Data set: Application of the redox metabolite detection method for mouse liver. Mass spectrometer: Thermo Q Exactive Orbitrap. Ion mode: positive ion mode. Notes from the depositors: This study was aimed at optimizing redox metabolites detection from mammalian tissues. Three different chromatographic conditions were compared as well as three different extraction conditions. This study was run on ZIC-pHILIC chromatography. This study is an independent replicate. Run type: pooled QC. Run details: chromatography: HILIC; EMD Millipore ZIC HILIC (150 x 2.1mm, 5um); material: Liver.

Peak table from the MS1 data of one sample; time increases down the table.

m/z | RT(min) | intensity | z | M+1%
343.895 | 15.72 | 1.6e4 | - | -
137.025 | 15.75 | 2.1e4 | - | -
234.149 | 15.75 | 1.7e4 | - | -
173.081 | 15.75 | 1.5e4 | - | -
172.141 | 15.75 | 1.4e4 | - | -
302.869 | 15.77 | 2.7e4 | - | -
244.933 | 15.77 | 2.3e4 | - | -
194.154 | 15.77 | 2.0e4 | - | -
129.091 | 15.77 | 1.7e4 | - | -
181.159 | 15.77 | 1.6e4 | - | -
254.994 | 15.80 | 1.8e4 | - | -
270.279 | 15.80 | 1.7e4 | - | -
223.169 | 15.80 | 1.6e4 | - | -
294.206 | 15.80 | 1.6e4 | - | -
150.128 | 15.80 | 1.3e4 | - | -
244.191 | 15.82 | 3.2e4 | - | -
415.211 | 15.82 | 2.3e4 | - | -
125.037 | 15.82 | 2.2e4 | - | -
154.134 | 15.82 | 1.9e4 | - | -
145.134 | 15.82 | 1.8e4 | - | -
162.113 | 15.82 | 1.7e4 | - | -
308.279 | 15.82 | 1.7e4 | - | -
335.907 | 15.82 | 1.7e4 | - | -
178.903 | 15.82 | 1.6e4 | - | -
284.867 | 15.82 | 1.5e4 | - | -
167.045 | 15.85 | 1.9e4 | - | -
193.123 | 15.85 | 1.5e4 | - | -
145.170 | 15.88 | 2.9e4 | - | -
204.160 | 15.88 | 2.1e4 | - | -
120.089 | 15.93 | 1.7e4 | - | -
254.175 | 15.93 | 1.7e4 | - | -
251.978 | 15.93 | 1.5e4 | - | -
161.093 | 15.93 | 1.2e4 | - | -
173.165 | 15.95 | 2.8e4 | - | -
140.127 | 15.95 | 2.2e4 | - | -
364.136 | 15.95 | 1.9e4 | - | -
409.183 | 15.95 | 1.9e4 | - | -
185.092 | 15.95 | 1.8e4 | - | -
164.128 | 15.95 | 1.7e4 | - | -
435.300 | 15.95 | 1.6e4 | - | -
89.071 | 15.95 | 1.6e4 | - | -
167.143 | 15.95 | 1.5e4 | - | -
342.170 | 15.95 | 1.5e4 | - | -
87.044 | 15.98 | 2.3e4 | - | -
457.158 | 15.98 | 2.1e4 | - | -
424.363 | 15.98 | 2.1e4 | - | -
208.133 | 15.98 | 1.6e4 | - | -
203.143 | 15.98 | 1.5e4 | - | -
612.182 | 16.00 | 2.9e4 | - | -
380.241 | 16.00 | 2.4e4 | - | -
557.246 | 16.00 | 2.4e4 | - | -
151.076 | 16.00 | 2.3e4 | - | -
250.892 | 16.00 | 2.1e4 | - | -
400.856 | 16.00 | 1.9e4 | - | -
203.223 | 16.00 | 1.6e4 | - | -
482.405 | 16.03 | 2.9e4 | - | -
213.149 | 16.03 | 2.2e4 | - | -
539.164 | 16.03 | 1.8e4 | - | -
155.070 | 16.05 | 2.1e4 | - | -
444.332 | 16.05 | 1.9e4 | - | -
260.997 | 16.05 | 1.6e4 | - | -
275.258 | 16.05 | 1.3e4 | - | -
309.227 | 16.08 | 2.0e4 | - | -
180.964 | 16.08 | 1.7e4 | - | -
415.211 | 16.08 | 1.7e4 | - | -
570.457 | 16.08 | 1.7e4 | - | -
336.311 | 16.08 | 1.4e4 | - | -
452.881 | 16.10 | 2.6e4 | - | -
317.149 | 16.10 | 2.1e4 | - | -
124.076 | 16.10 | 2.0e4 | - | -
152.071 | 16.10 | 1.9e4 | - | -
199.133 | 16.10 | 1.9e4 | - | -
203.053 | 16.10 | 1.9e4 | - | -
182.009 | 16.10 | 1.6e4 | - | -
179.991 | 16.10 | 1.3e4 | - | -
346.032 | 16.13 | 2.1e4 | - | -
260.149 | 16.13 | 1.6e4 | - | -
140.126 | 16.13 | 1.5e4 | - | -
124.097 | 16.13 | 1.4e4 | - | -
180.102 | 16.15 | 2.2e4 | - | -
187.097 | 16.15 | 2.1e4 | - | -
394.352 | 16.15 | 1.9e4 | - | -
124.041 | 16.15 | 1.9e4 | - | -
255.232 | 16.15 | 1.4e4 | - | -
222.149 | 16.15 | 1.3e4 | - | -
331.012 | 16.15 | 1.3e4 | - | -
453.903 | 16.18 | 2.1e4 | - | -
144.175 | 16.18 | 1.5e4 | - | -
686.200 | 16.20 | 2.2e4 | - | -
344.034 | 16.23 | 2.0e4 | - | -
254.994 | 16.23 | 1.8e4 | - | -
99.055 | 16.23 | 1.4e4 | - | -
98.984 | 16.25 | 6.0e4 | - | -
212.165 | 16.25 | 2.2e4 | - | -
165.091 | 16.25 | 2.0e4 | - | -
136.112 | 16.25 | 1.7e4 | - | -
405.300 | 16.28 | 2.6e4 | - | -
557.247 | 16.28 | 2.2e4 | - | -
285.200 | 16.28 | 2.1e4 | - | -
116.017 | 16.28 | 1.9e4 | - | -
